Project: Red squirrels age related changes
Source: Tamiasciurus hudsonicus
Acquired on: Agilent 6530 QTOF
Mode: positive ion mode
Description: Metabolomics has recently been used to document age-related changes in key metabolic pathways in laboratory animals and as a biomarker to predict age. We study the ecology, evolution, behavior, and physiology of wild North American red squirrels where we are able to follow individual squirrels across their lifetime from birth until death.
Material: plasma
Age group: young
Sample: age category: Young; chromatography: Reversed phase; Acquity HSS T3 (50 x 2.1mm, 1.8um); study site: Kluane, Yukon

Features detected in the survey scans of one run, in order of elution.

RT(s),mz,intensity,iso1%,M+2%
1314,467.743,4.2e3,-,-
1314,522.287,4.0e3,-,-
1314,275.626,3.8e3,-,-
1314,416.756,3.4e3,-,-
1314,274.626,3.2e3,-,-
1315,513.300,1.6e4,53,-
1315,455.743,1.6e4,56,-
1315,916.497,9.2e3,43,25
1315,345.099,5.7e3,-,-
1315,713.394,5.4e3,40,-
1315,795.371,1.7e4,40,-
1315,697.432,1.5e4,38,-
1315,211.028,1.5e4,-,-
1315,398.230,9.2e3,-,-
1315,801.389,7.1e3,-,-
1315,644.845,6.2e3,-,-
1315,587.294,5.7e3,56,-
1315,289.187,5.4e3,-,-
1315,910.481,4.7e3,-,-
1315,813.345,4.7e3,48,66
1315,894.510,4.6e3,56,-
1315,293.214,4.1e3,-,-
1315,645.355,3.9e3,-,-
1315,474.158,3.6e3,-,-
1315,464.152,3.4e3,-,-
1315,466.326,3.2e3,-,-
1315,731.393,3.1e3,-,-
1315,811.347,3.1e3,-,-
1316,193.016,1.2e4,-,-
1316,561.487,1.0e4,36,-
1316,715.412,1.0e4,37,-
1316,476.163,7.8e3,30,42
1316,209.086,7.3e3,27,-
1316,733.390,6.3e3,43,57
1316,120.996,5.9e3,-,-
1316,699.443,5.9e3,42,27
1316,562.488,4.5e3,-,-
1316,423.186,3.5e3,-,-
1316,635.450,3.3e3,45,-
1316,424.272,3.1e3,-,-
1316,452.279,1.8e4,-,-
1316,337.210,1.2e4,20,-
1316,751.443,1.2e4,45,-
1316,323.247,9.1e3,-,-
1316,719.416,8.3e3,43,-
1316,721.428,6.2e3,-,-
1316,414.357,5.2e3,-,-
1317,333.243,1.7e4,27,-
1317,353.259,1.0e4,27,-
1317,315.231,4.6e3,-,-
1317,255.230,4.6e3,-,-
1317,866.549,3.9e3,-,-
1317,341.211,2.0e4,-,-
1317,305.248,1.1e4,24,-
1317,309.235,6.6e3,-,-
1317,351.252,6.3e3,28,-
1317,269.242,3.9e3,-,-
1318,453.298,1.3e4,28,-
1318,368.279,4.9e3,-,-
1318,327.238,3.0e3,-,-
1318,457.293,1.1e4,29,21
1318,307.229,6.9e3,-,-
1318,503.331,6.2e3,-,-
1318,435.300,3.6e3,-,-
1318,454.382,3.4e3,-,-
1318,384.344,3.1e3,-,-
1319,329.245,7.9e3,-,-
1319,443.312,7.2e3,34,-
1319,182.983,3.1e3,-,-
1319,892.566,4.3e3,56,-
1320,428.771,4.9e3,-,-
1320,600.281,4.8e3,-,-
1320,427.765,4.2e3,57,-
1320,487.322,3.3e3,-,-
1320,976.625,3.0e3,64,-
1320,610.307,3.5e3,-,-
1320,271.658,3.3e3,53,-
1320,573.310,3.1e3,65,-
1321,548.301,1.7e4,57,-
1321,287.634,1.2e4,28,-
1321,547.303,1.0e4,47,-
1321,289.632,8.1e3,26,-
1321,807.965,7.9e3,83,-
1321,806.964,6.6e3,63,-
1321,604.296,6.1e3,50,23
1321,558.296,5.5e3,-,-
1321,184.073,4.8e3,-,-
1321,287.134,4.1e3,-,-
1321,270.279,4.1e3,-,-
1321,240.100,3.2e3,-,-
1321,806.460,3.1e3,-,-
1321,559.299,3.6e3,-,-
1321,698.421,3.6e3,77,-
1322,810.977,6.0e3,100,-
1322,560.299,4.7e3,54,-
1322,813.987,4.6e3,-,-
1322,779.969,4.2e3,89,-
1322,429.751,3.9e3,-,-
1322,529.292,3.7e3,56,-
1322,997.625,1.5e4,63,-
